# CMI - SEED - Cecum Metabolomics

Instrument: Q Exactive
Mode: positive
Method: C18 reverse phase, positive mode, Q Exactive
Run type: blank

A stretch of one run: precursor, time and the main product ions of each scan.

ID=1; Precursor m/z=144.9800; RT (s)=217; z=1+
121.966   999
62.929   166
103.955   113
120.965   41
144.983   40

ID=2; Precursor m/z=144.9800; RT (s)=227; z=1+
121.966   999
62.929   152
103.955   114
144.982   42
120.965   31

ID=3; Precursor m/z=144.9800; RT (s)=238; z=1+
121.966   999
62.929   158
103.955   122
120.965   49

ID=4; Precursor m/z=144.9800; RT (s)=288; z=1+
121.966   999
62.929   205
103.956   142
144.982   33

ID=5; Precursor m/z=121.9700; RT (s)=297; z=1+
121.966   999
113.037   450

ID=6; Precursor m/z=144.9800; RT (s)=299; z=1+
121.966   999
62.929   187
103.956   159
144.982   29

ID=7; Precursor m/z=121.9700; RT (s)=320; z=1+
121.966   999
62.929   681
94.064   208
87.059   157

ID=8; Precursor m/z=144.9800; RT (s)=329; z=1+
121.966   999
62.929   199
103.955   181
144.982   27

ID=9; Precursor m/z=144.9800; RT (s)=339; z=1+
121.966   999
62.929   208
103.955   200
144.982   27

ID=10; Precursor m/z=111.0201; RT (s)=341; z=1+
70.065   999
69.942   355
52.054   328

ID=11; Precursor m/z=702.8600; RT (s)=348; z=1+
226.951   999
158.964   687
90.977   533
362.925   124
294.939   34
341.268   33
102.993   24

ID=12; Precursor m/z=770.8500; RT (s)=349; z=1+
226.951   999
158.964   713
90.977   576
362.927   91
430.912   33
696.042   28
294.938   26
306.676   23
114.944   23
383.942   22
